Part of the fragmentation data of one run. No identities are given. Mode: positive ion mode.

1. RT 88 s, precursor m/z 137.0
M/Z: 90.5 96.5 98.0 99.5 107.0 108.5 109.5 116.0 116.5 117.5 118.5 125.0 125.0 127.5
Intensity: 28 8 38 16 56 37 9 100 10 17 11 10 16 10

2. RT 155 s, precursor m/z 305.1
M/Z: 66.9 145.1 162.1 172.1 202.9 244.5 245.2 247.9 259.2 284.9 286.9 305.1 305.2 305.2
Intensity: 7 9 8 8 7 7 6 8 7 8 7 7 100 14

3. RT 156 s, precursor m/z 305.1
M/Z: 46.7 147.8 155.0 212.0 222.0 245.1 265.0 279.8 283.5 285.1 290.9 303.1 305.2 305.2
Intensity: 6 6 6 6 6 7 6 6 7 6 6 12 100 6

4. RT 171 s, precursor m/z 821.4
M/Z: 183.2 260.1 283.9 314.2 397.3 502.3 620.6 668.2 678.9 696.5 704.4 719.2 767.8 821.5
Intensity: 8 9 8 9 9 8 8 9 9 9 8 11 8 100

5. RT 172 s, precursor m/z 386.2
M/Z: 100.1 170.1 185.2 188.1 189.1 199.2 205.1 206.1 213.2 280.2 280.7 370.2 370.7 386.2
Intensity: 9 7 17 29 7 9 12 6 11 7 7 19 7 100

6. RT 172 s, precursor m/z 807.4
M/Z: 251.2 317.0 330.2 525.8 596.2 626.8 714.1 735.4 775.5 779.2 783.0 794.1 807.5 807.6
Intensity: 4 3 3 3 4 4 4 6 3 4 5 3 100 3

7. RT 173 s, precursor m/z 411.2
M/Z: 108.0 114.1 125.1 179.9 276.6 294.0 301.1 344.7 382.7 384.8 392.2 392.7 411.2 411.3
Intensity: 10 18 9 12 11 10 10 12 9 10 9 14 16 100

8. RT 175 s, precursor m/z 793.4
M/Z: 114.1 188.1 205.1 288.9 432.8 509.3 533.4 614.6 724.9 734.4 736.5 744.3 767.5 793.5
Intensity: 5 7 13 5 6 6 15 5 6 6 6 7 5 100

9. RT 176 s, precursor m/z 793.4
M/Z: 87.7 114.1 188.1 192.1 205.1 641.8 696.2 767.5 790.5 791.4 793.4 793.5 793.6 793.7
Intensity: 4 9 8 3 5 3 3 6 4 4 4 100 4 4

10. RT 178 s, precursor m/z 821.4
M/Z: 207.2 355.0 403.2 406.3 536.0 559.4 689.8 692.4 707.5 709.1 717.4 763.4 769.5 821.5
Intensity: 2 2 3 3 3 2 2 2 2 2 3 2 2 100

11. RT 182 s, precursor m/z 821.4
M/Z: 559.4 561.4 581.3 680.3 715.4 729.4 736.5 748.4 749.4 750.4 789.5 821.2 821.4 821.5
Intensity: 1 1 1 1 1 1 1 1 2 1 1 1 1 100

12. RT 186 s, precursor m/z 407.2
M/Z: 114.1 185.2 188.1 190.0 339.1 364.2 376.2 390.7 391.7 392.2 404.2 404.7 405.2 407.3
Intensity: 11 10 28 10 12 8 9 8 11 12 40 48 13 100

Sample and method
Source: Cyanobacteria
Mass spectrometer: maXis
Study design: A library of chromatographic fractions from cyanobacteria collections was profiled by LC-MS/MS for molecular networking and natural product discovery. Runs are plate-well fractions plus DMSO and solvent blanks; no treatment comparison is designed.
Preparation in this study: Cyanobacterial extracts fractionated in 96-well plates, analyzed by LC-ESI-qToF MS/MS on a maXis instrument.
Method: LC-ESI-qToF MS/MS, maXis
Project: Cyanobacteria
